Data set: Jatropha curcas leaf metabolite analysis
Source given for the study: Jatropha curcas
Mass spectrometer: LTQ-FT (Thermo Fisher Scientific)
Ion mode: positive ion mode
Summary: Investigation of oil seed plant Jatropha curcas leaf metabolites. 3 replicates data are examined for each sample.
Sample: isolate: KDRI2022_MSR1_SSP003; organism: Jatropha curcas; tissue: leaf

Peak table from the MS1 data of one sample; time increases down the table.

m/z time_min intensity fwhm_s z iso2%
458.756 5.53 1.1e4 7 - -
794.617 5.53 1.0e4 7 - -
653.699 5.53 1.0e4 7 - -
292.839 5.53 9.7e3 7 - -
652.700 5.53 8.7e3 7 - -
526.750 5.53 8.3e3 9 - -
542.712 5.53 8.2e3 7 - -
610.694 5.53 8.0e3 7 - -
694.669 5.53 7.6e3 7 - -
458.766 5.53 7.3e3 10 - -
292.844 5.53 7.1e3 12 - -
208.884 5.53 7.0e3 7 - -
778.602 5.53 7.0e3 7 - -
528.737 5.53 6.2e3 8 - -
848.581 5.53 6.1e3 7 - -
848.611 5.53 5.9e3 8 - -
510.777 5.53 5.5e3 10 - -
594.721 5.53 5.4e3 9 - -
898.587 5.53 4.1e3 9 - -
273.131 5.53 3.8e3 17 - -
276.870 5.53 3.6e3 10 - -
287.160 5.57 9.8e3 18 - -
336.844 5.57 5.0e3 10 - -
273.137 5.59 1.1e4 8 - -
381.036 5.59 3.9e3 38 - -
1139.568 5.62 8.5e3 23 1 36
311.995 5.62 6.9e3 10 - -
569.827 5.62 4.2e3 25 - -
829.379 5.62 3.2e3 9 - -
377.042 5.65 1.2e4 5 - -
304.144 5.65 1.2e4 8 - -
304.148 5.65 8.9e3 9 - -
298.992 5.65 7.1e3 5 - -
336.949 5.65 5.0e3 6 - -
235.177 5.67 2.1e4 11 - -
379.039 5.67 9.7e3 6 - -
829.896 5.67 5.5e3 25 - -
320.975 5.70 5.1e3 8 - -
469.354 5.70 4.5e3 16 - -
298.987 5.70 3.5e3 10 - -
373.030 5.70 3.3e3 8 - -
305.142 5.73 3.7e3 26 - -
631.263 5.73 3.1e3 6 - -
304.640 5.75 5.6e3 13 2 -
543.049 5.75 5.3e3 8 - -
365.106 5.78 1.8e4 9 - -
283.019 5.78 1.3e4 9 - -
360.150 5.78 8.9e3 8 - -
266.233 5.78 7.3e3 11 - -
625.136 5.78 6.3e3 6 - -
261.037 5.78 5.9e3 11 - -
521.067 5.78 5.9e3 8 - -
553.262 5.78 5.8e3 14 3 -
1123.596 5.78 5.5e3 9 1 -
304.634 5.78 5.0e3 18 - -
559.014 5.78 4.7e3 11 - -
608.268 5.78 4.7e3 14 - -
271.190 5.78 4.6e3 9 - -
627.001 5.78 4.1e3 9 - -
611.026 5.78 3.6e3 11 - -
283.013 5.78 3.4e3 11 - -
382.029 5.78 3.2e3 16 - -
365.096 5.78 3.1e3 8 - -
589.045 5.80 2.3e4 11 - -
584.089 5.80 1.6e4 9 - -
379.039 5.80 1.0e4 18 - -
261.037 5.80 7.1e3 9 - -
271.183 5.80 6.6e3 14 - -
278.064 5.80 6.0e3 8 - -
605.019 5.80 5.6e3 11 - -
306.050 5.80 5.0e3 8 - -
869.312 5.80 4.3e3 6 - -
405.010 5.80 4.2e3 9 - -
305.136 5.80 4.1e3 19 - -
244.079 5.80 3.9e3 6 - -
405.208 5.80 3.5e3 37 - -
589.036 5.80 3.3e3 13 - -
405.459 5.80 2.9e3 14 - -
497.058 5.83 1.8e4 10 - -
380.108 5.83 1.5e4 6 - -
249.206 5.83 1.2e4 23 - -
577.025 5.83 9.3e3 6 - -
665.040 5.83 8.5e3 10 - -
236.184 5.83 7.9e3 11 - -
383.116 5.83 7.8e3 10 - -
414.971 5.86 5.3e3 8 - -
539.601 5.86 4.3e3 11 - -
394.064 5.86 3.2e3 6 - -
377.032 5.86 3.2e3 51 - -
394.075 5.88 1.2e4 6 - -
476.161 5.88 9.7e3 10 - -
700.100 5.88 8.2e3 8 - -
512.949 5.88 7.0e3 6 - -
532.119 5.88 5.4e3 10 - -
380.032 5.91 1.8e4 7 1 -
450.032 5.91 7.2e3 6 - -
707.258 5.91 5.8e3 10 - -
352.055 5.91 4.3e3 13 - -
811.905 5.91 2.9e3 23 - -
667.240 6.00 3.5e3 7 - -
417.160 6.03 1.0e4 9 - -
822.410 6.03 4.0e3 36 - -
445.087 6.06 1.2e4 19 - -
490.177 6.06 1.2e4 10 - -
439.149 6.06 1.2e4 12 - -
546.135 6.06 1.1e4 7 - -
456.066 6.06 6.7e3 7 - -
366.071 6.06 6.0e3 7 - -
414.046 6.06 4.8e3 7 - -
328.124 6.08 4.0e3 13 - -
219.573 6.08 3.0e3 11 - -
439.138 6.11 2.2e4 11 1 17
343.124 6.11 1.3e4 8 - -
434.174 6.11 1.1e4 11 - -
219.568 6.11 7.6e3 11 - -
219.571 6.11 6.8e3 11 - -
417.148 6.11 6.3e3 10 - -
381.035 6.11 6.2e3 8 - -
418.164 6.11 5.8e3 10 - -
447.007 6.11 4.2e3 8 - -
366.140 6.14 2.0e4 10 - -
365.106 6.14 1.6e4 10 - -
540.613 6.14 6.1e3 23 - -
627.071 6.14 5.9e3 10 - -
545.103 6.14 5.1e3 10 - -
434.182 6.14 3.8e3 15 - -
361.134 6.14 3.8e3 6 - -
372.119 6.14 3.3e3 11 - -
470.140 6.17 1.2e4 14 2 -
821.407 6.17 9.2e3 26 - -
304.641 6.17 6.7e3 29 - -
473.099 6.17 6.4e3 14 - -
558.985 6.17 5.2e3 6 - -
378.161 6.17 4.9e3 10 - -
366.130 6.17 4.5e3 6 - -
350.031 6.17 4.2e3 16 - -
405.447 6.17 3.7e3 18 - -
366.137 6.17 3.2e3 8 - -
350.040 6.19 1.3e4 18 - -
307.994 6.19 1.3e4 145 - -
290.074 6.19 7.0e3 9 - -
220.557 6.19 5.2e3 9 - -
311.988 6.19 4.0e3 35 - -
497.048 6.19 3.7e3 14 - -
405.196 6.19 3.6e3 43 - -
350.037 6.19 3.5e3 19 - -
810.439 6.19 3.4e3 42 - -
811.903 6.19 3.3e3 11 - -
203.053 6.22 1.5e4 12 - -
489.060 6.22 1.2e4 12 1 -
290.070 6.22 1.0e4 11 - -
309.991 6.22 9.4e3 52 - -
309.995 6.22 7.7e3 14 - -
380.098 6.22 7.2e3 13 - -
624.142 6.22 6.7e3 11 - -
557.064 6.22 5.5e3 9 - -
203.051 6.22 5.3e3 8 - -
385.092 6.22 5.0e3 9 - -
405.459 6.22 5.0e3 29 - -
204.086 6.22 4.8e3 8 - -
203.050 6.22 4.6e3 11 - -
1101.614 6.22 3.1e3 18 - -
244.079 6.24 1.4e4 14 - -
669.140 6.24 9.1e3 12 - -
383.106 6.24 5.6e3 12 - -
266.232 6.24 4.7e3 17 - -
444.079 6.24 4.7e3 9 - -
244.075 6.24 3.6e3 16 - -
565.129 6.27 1.4e4 11 - -
405.099 6.27 8.8e3 12 - -
420.990 6.27 6.5e3 9 - -
204.084 6.27 6.3e3 11 - -
204.086 6.27 4.8e3 6 - -
607.241 6.27 4.2e3 43 - -
519.087 6.27 3.2e3 11 - -
379.039 6.29 1.9e4 35 - -
522.185 6.29 1.4e4 13 - -
204.087 6.29 1.1e4 9 - -
821.909 6.29 1.1e4 23 - -
263.579 6.29 1.1e4 6 - -
608.268 6.29 7.6e3 36 - -
304.641 6.29 7.2e3 30 - -
626.280 6.29 6.2e3 43 - -
489.084 6.29 5.7e3 12 - -
553.595 6.29 4.9e3 12 - -
540.613 6.29 4.6e3 8 3 -
625.249 6.29 3.7e3 21 - -
250.209 6.29 3.4e3 23 - -
381.077 6.32 7.8e3 19 - -
324.207 6.32 3.0e3 31 - -
869.276 6.35 1.7e4 12 - -
864.320 6.35 1.7e4 11 - -
471.066 6.35 1.3e4 10 - -
351.124 6.35 8.3e3 9 - -
359.744 6.35 5.9e3 10 - -
376.035 6.37 1.8e4 97 - -
519.178 6.37 1.7e4 9 - -
531.190 6.37 1.5e4 7 - -
452.129 6.37 1.4e4 6 - -
360.135 6.37 1.2e4 14 - -
